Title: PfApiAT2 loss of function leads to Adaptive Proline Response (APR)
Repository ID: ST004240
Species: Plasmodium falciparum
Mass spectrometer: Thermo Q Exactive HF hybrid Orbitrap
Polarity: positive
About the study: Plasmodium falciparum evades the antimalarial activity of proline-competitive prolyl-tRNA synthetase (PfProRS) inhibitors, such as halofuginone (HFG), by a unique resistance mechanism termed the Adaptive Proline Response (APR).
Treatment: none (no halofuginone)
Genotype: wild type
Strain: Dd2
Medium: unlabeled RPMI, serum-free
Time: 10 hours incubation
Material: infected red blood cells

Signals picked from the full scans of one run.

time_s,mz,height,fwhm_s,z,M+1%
841,689.591,2.9e5,6,-,-
841,658.349,2.7e5,4,-,-
841,722.524,2.5e5,4,-,-
841,798.684,2.4e5,3,-,-
841,757.549,1.6e6,15,1,23
841,720.386,6.3e5,1,-,-
841,720.570,6.2e5,4,-,-
841,756.685,5.6e5,3,-,-
841,756.732,4.5e5,7,-,-
841,796.632,3.6e5,3,-,-
841,756.201,3.3e5,2,-,-
841,792.367,3.3e5,2,-,-
841,722.103,3.0e5,3,-,-
841,756.247,3.0e5,4,-,-
841,658.915,2.9e5,4,-,-
841,688.956,2.8e5,3,-,-
841,754.194,2.6e5,2,-,-
842,797.473,6.5e5,2,-,-
842,721.669,5.9e5,2,-,-
842,793.474,5.8e5,2,-,-
842,720.478,5.5e5,3,-,-
842,798.628,4.4e5,2,-,-
842,795.418,3.7e5,7,-,-
842,755.246,3.1e5,3,-,-
842,760.099,3.1e5,2,-,-
842,718.518,2.7e5,4,-,-
842,687.680,2.6e5,2,-,-
842,721.476,1.5e6,5,-,-
842,794.947,5.1e5,4,1,67
842,722.334,5.1e5,2,-,-
842,752.547,2.5e5,1,2,65
842,718.615,2.5e5,3,-,-
842,799.314,2.4e5,2,-,-
842,755.099,6.0e5,3,-,-
842,798.419,4.9e5,2,-,-
842,794.793,4.3e5,2,-,-
842,720.716,2.6e5,5,-,-
842,631.376,2.5e5,3,-,-
842,792.566,2.4e5,2,-,-
842,791.837,2.4e5,2,-,-
843,756.397,7.8e5,2,-,-
843,793.261,2.6e5,5,-,-
843,658.653,9.4e5,3,-,-
843,722.284,5.4e5,1,-,-
843,794.117,3.9e5,2,-,-
843,718.666,2.4e5,3,-,-
843,658.740,9.6e5,1,-,-
843,720.430,3.7e5,3,-,-
843,689.501,3.4e5,2,-,-
843,687.687,2.9e5,2,-,-
843,753.393,2.8e5,2,-,-
843,717.618,2.5e5,2,3,199
843,754.192,5.2e5,2,-,-
843,798.103,4.7e5,2,-,-
843,794.893,4.6e5,4,-,-
843,686.407,4.0e5,2,-,-
843,754.845,3.9e5,2,-,-
843,754.894,3.0e5,4,-,-
843,718.571,2.7e5,2,3,96
844,720.666,6.4e5,3,3,79
844,797.580,5.3e5,4,-,-
844,722.381,4.5e5,2,-,-
844,687.953,4.0e5,2,-,-
844,799.156,3.6e5,2,-,-
844,795.469,3.3e5,4,-,-
844,793.154,3.3e5,3,-,-
844,631.335,3.2e5,2,-,-
844,686.360,3.1e5,2,-,-
844,792.786,3.0e5,6,-,-
844,798.365,5.9e5,2,-,-
844,798.209,4.4e5,1,-,-
844,793.207,2.6e5,5,-,-
844,630.541,2.6e5,4,-,-
844,718.523,2.5e5,2,-,-
844,794.942,7.8e5,2,-,-
844,721.570,7.8e5,2,-,-
844,754.298,4.7e5,4,-,-
844,798.420,4.7e5,2,-,-
844,799.260,3.9e5,5,-,-
844,758.750,3.5e5,3,-,-
844,685.179,2.7e5,2,-,-
844,798.526,3.1e5,3,-,-
844,760.146,3.0e5,4,-,-
845,758.700,4.1e5,5,-,-
845,755.345,3.9e5,2,-,-
845,687.723,3.2e5,3,-,-
845,759.298,3.0e5,3,-,-
845,753.849,2.9e5,1,-,-
845,799.102,2.8e5,2,-,-
845,796.840,1.3e6,4,-,-
845,756.495,1.1e6,4,-,-
845,758.348,5.7e5,3,-,-
845,794.625,5.0e5,2,-,-
845,794.786,4.8e5,3,-,-
845,793.891,4.3e5,4,-,-
845,796.000,3.9e5,5,-,-
845,722.001,3.3e5,3,-,-
845,795.523,3.2e5,1,-,-
845,754.599,2.4e5,3,-,-
845,796.314,6.8e5,3,-,-
845,798.161,5.2e5,4,-,-
845,631.209,4.5e5,5,-,-
845,720.617,4.3e5,2,-,-
845,658.871,4.3e5,1,-,-
845,720.377,4.0e5,4,-,-
845,793.418,3.6e5,4,-,-
845,722.144,3.5e5,5,-,-
845,759.449,3.2e5,2,-,-
845,755.543,3.0e5,3,-,-
845,759.396,2.5e5,3,-,-
846,794.166,7.2e5,2,-,-
846,722.428,4.5e5,2,-,-
846,793.323,2.8e5,3,-,-
846,722.618,2.6e5,3,-,-
846,688.956,2.5e5,3,-,-
846,756.348,5.5e5,2,-,-
846,756.646,4.6e5,4,-,-
846,796.155,4.5e5,4,-,-
846,754.546,3.3e5,2,-,-
846,687.773,2.9e5,2,-,-
846,797.473,7.9e5,5,-,-
846,756.248,3.6e5,3,-,-
846,720.950,2.8e5,2,-,-
846,753.687,2.5e5,4,-,-
846,758.448,6.6e5,2,-,-
846,797.525,4.3e5,4,-,-
846,717.761,3.3e5,2,-,-
846,792.256,2.8e5,1,-,-
847,754.947,4.4e5,2,-,-
847,719.093,4.2e5,2,-,-
847,754.249,4.4e5,2,-,-
847,798.053,4.3e5,3,-,-
847,756.696,3.9e5,5,-,-
847,718.570,4.7e5,1,3,67
847,797.578,4.0e5,2,-,-
847,794.995,3.4e5,2,-,-
847,756.390,3.3e5,2,-,-
847,794.108,3.3e5,1,-,-
847,688.910,2.9e5,8,-,-
847,757.599,1.1e6,2,-,-
847,794.468,6.1e5,1,-,-
847,687.817,3.8e5,4,-,-
848,688.636,1.1e6,2,1,20
848,755.641,5.0e5,3,-,-
848,754.397,2.9e5,4,-,-
848,721.047,7.2e5,2,-,-
848,658.610,6.2e5,2,-,-
848,689.545,4.5e5,6,-,-
848,795.268,4.1e5,2,-,-
848,688.863,4.1e5,4,-,-
848,754.797,3.5e5,1,-,-
848,755.400,3.0e5,2,-,-
848,754.047,2.9e5,3,2,77
848,688.591,9.4e5,6,-,-
848,757.650,7.3e5,2,-,-
848,758.500,6.2e5,2,-,-
848,798.157,5.3e5,10,-,-
848,795.157,3.2e5,3,-,-
848,720.714,3.0e5,4,-,-
848,793.419,2.5e5,2,-,-
848,795.472,5.9e5,2,-,-
848,794.682,3.7e5,4,-,-
849,658.784,4.7e5,2,-,-
849,658.525,4.3e5,3,-,-
849,721.667,4.1e5,5,-,-
849,795.316,3.6e5,3,-,-
849,793.521,2.5e5,3,-,-
849,688.545,1.1e6,5,-,-
849,754.349,3.6e5,6,-,-
849,631.376,3.0e5,2,-,-
849,631.293,2.6e5,3,-,-
849,631.167,2.5e5,3,-,-
849,719.282,4.5e5,8,-,-
849,794.158,3.4e5,3,-,-
849,798.578,3.2e5,6,-,-
849,719.144,2.8e5,5,-,-
849,758.051,2.7e5,5,-,-
849,756.747,2.7e5,3,-,-
849,758.147,2.7e5,4,-,-
849,794.048,2.6e5,2,-,-
850,688.683,8.6e5,2,-,-
850,757.749,5.9e5,2,-,-
850,796.209,5.6e5,2,-,-
850,796.420,4.5e5,3,-,-
850,722.195,4.5e5,6,-,-
850,722.380,4.3e5,2,-,-
850,756.951,4.3e5,2,-,-
850,799.837,2.7e5,2,-,-
850,756.545,7.8e5,4,-,-
850,794.624,5.4e5,3,-,-
850,722.286,5.1e5,8,-,-
850,755.098,4.5e5,2,-,-
850,754.897,4.3e5,3,-,-
850,719.189,3.1e5,3,-,-
850,757.851,2.7e5,2,-,-
850,719.575,2.7e5,5,-,-
850,754.444,2.4e5,2,-,-
850,799.417,2.4e5,3,-,-
850,722.617,2.4e5,5,-,-
850,758.298,5.8e5,4,-,-
